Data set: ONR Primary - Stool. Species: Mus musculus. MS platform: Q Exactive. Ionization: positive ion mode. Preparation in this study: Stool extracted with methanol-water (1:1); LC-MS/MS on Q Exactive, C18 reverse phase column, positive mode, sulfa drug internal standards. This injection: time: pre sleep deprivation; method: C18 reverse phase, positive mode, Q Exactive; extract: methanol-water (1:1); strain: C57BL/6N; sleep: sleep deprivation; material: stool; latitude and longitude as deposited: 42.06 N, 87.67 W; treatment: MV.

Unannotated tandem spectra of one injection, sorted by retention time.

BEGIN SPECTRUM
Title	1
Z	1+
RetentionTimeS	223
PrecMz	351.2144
mass/charge, Relative intensity
71.980, 49
135.136, 62
168.829, 59
287.034, 81
323.092, 79
333.204, 92
351.214, 1000
END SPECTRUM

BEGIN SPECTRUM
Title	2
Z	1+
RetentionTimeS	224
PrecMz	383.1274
mass/charge, Relative intensity
273.159, 59
301.154, 1000
302.158, 60
END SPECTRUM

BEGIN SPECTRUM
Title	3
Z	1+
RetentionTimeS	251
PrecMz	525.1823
mass/charge, Relative intensity
409.205, 145
427.215, 590
428.219, 49
445.226, 1000
446.229, 47
463.236, 56
525.181, 240
END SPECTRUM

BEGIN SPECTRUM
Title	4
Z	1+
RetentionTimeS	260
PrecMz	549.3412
mass/charge, Relative intensity
299.175, 464
300.182, 1000
301.185, 123
425.267, 49
549.348, 245
END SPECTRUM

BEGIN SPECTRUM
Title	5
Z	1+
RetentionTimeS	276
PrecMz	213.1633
mass/charge, Relative intensity
70.065, 147
88.075, 97
141.000, 86
157.102, 139
202.029, 67
213.163, 1000
END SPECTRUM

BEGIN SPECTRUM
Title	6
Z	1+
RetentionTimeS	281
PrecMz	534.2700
mass/charge, Relative intensity
57.000, 53
84.982, 58
144.102, 64
284.913, 74
429.232, 109
447.240, 343
465.252, 1000
471.908, 62
511.253, 71
END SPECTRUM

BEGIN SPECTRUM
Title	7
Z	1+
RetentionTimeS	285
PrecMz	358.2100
mass/charge, Relative intensity
311.277, 47
317.178, 617
335.189, 1000
335.226, 43
336.193, 102
353.200, 141
END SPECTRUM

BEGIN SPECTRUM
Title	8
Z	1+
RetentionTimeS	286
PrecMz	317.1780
mass/charge, Relative intensity
51.021, 26
56.965, 184
110.976, 41
134.844, 30
185.037, 30
187.028, 27
272.249, 30
277.111, 56
277.140, 41
296.697, 33
317.178, 1000
END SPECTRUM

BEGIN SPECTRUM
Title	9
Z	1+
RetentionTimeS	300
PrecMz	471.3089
mass/charge, Relative intensity
95.085, 161
107.085, 81
111.081, 78
119.085, 105
133.101, 88
145.102, 157
147.117, 127
159.117, 78
161.133, 91
173.134, 100
175.148, 147
187.148, 101
233.154, 117
425.301, 85
435.193, 96
435.292, 79
453.295, 121
471.306, 1000
END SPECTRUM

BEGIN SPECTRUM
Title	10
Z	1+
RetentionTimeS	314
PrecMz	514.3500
mass/charge, Relative intensity
67.918, 30
91.910, 45
92.939, 30
109.886, 30
176.830, 36
189.822, 41
259.751, 34
301.153, 73
316.228, 34
325.762, 33
357.089, 31
413.173, 35
449.251, 46
450.271, 138
467.274, 55
514.352, 1000
END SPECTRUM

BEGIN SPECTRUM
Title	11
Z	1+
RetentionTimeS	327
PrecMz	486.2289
mass/charge, Relative intensity
91.910, 72
250.899, 68
266.276, 68
333.072, 71
394.702, 79
445.203, 1000
446.207, 93
463.212, 280
END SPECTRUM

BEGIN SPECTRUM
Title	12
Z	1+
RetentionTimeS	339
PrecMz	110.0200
mass/charge, Relative intensity
67.055, 45
72.937, 62
77.999, 181
87.004, 1000
96.009, 64
END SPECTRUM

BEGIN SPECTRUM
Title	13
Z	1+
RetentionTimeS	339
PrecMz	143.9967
mass/charge, Relative intensity
56.965, 76
62.929, 152
70.013, 136
79.018, 776
84.960, 809
88.023, 263
97.008, 91
102.970, 127
103.955, 71
120.023, 120
121.966, 964
122.019, 1000
END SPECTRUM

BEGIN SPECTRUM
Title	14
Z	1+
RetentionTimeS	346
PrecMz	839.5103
mass/charge, Relative intensity
129.864, 43
132.078, 43
409.181, 183
411.198, 1000
427.192, 83
429.207, 936
447.216, 71
END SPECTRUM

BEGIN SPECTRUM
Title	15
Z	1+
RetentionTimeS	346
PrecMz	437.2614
mass/charge, Relative intensity
53.977, 13
70.056, 16
81.070, 20
178.978, 22
198.228, 22
303.119, 174
318.054, 29
413.235, 37
432.250, 23
437.263, 1000
END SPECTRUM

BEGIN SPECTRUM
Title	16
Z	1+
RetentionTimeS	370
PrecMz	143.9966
mass/charge, Relative intensity
62.929, 193
79.018, 220
84.960, 625
88.023, 106
97.007, 44
102.970, 79
103.956, 96
120.023, 90
121.966, 1000
122.019, 745
END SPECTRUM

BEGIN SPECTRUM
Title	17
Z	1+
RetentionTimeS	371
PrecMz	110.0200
mass/charge, Relative intensity
67.055, 56
72.937, 78
77.999, 203
87.004, 1000
90.948, 45
96.009, 84
END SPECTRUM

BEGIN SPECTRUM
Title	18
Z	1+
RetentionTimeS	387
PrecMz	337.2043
mass/charge, Relative intensity
85.013, 32
118.088, 29
319.195, 257
337.204, 1000
END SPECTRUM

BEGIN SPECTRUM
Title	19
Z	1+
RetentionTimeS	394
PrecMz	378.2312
mass/charge, Relative intensity
243.089, 189
261.102, 67
319.194, 451
337.205, 1000
338.207, 50
355.215, 372
END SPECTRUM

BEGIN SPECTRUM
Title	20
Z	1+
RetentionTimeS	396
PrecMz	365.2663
mass/charge, Relative intensity
101.850, 57
115.021, 66
123.044, 294
233.065, 60
347.259, 112
365.265, 1000
END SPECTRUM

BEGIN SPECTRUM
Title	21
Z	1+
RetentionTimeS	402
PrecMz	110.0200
mass/charge, Relative intensity
67.055, 40
72.937, 76
77.999, 167
87.004, 1000
90.948, 44
96.009, 71
END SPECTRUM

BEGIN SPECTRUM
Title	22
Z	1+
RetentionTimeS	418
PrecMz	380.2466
mass/charge, Relative intensity
321.210, 571
339.221, 1000
340.224, 71
357.232, 469
375.242, 43
END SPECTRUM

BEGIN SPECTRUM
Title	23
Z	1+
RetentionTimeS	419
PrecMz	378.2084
mass/charge, Relative intensity
333.151, 89
335.166, 394
337.182, 1000
338.186, 96
355.192, 459
356.194, 61
END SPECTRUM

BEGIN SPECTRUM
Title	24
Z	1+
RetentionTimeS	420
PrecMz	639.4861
mass/charge, Relative intensity
321.209, 365
339.220, 1000
357.231, 618
639.486, 150
END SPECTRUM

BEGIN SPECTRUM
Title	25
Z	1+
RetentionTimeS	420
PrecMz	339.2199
mass/charge, Relative intensity
56.965, 29
321.209, 640
322.215, 40
339.220, 1000
END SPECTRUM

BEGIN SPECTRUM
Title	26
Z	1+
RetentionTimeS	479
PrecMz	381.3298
mass/charge, Relative intensity
52.973, 50
129.048, 135
130.883, 72
145.043, 156
305.915, 77
381.329, 1000
END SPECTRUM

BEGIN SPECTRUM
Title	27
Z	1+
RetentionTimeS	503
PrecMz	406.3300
mass/charge, Relative intensity
163.149, 58
201.164, 85
245.192, 44
360.324, 1000
361.327, 66
406.328, 891
END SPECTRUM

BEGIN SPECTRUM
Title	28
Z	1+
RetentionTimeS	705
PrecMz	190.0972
mass/charge, Relative intensity
66.034, 18
84.044, 95
107.060, 262
125.071, 174
148.087, 274
149.071, 86
149.082, 111
149.108, 22
172.087, 153
173.082, 67
190.096, 1000
END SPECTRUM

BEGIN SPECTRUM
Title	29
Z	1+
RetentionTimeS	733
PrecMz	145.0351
mass/charge, Relative intensity
62.929, 61
84.960, 116
97.008, 68
121.966, 281
122.019, 1000
END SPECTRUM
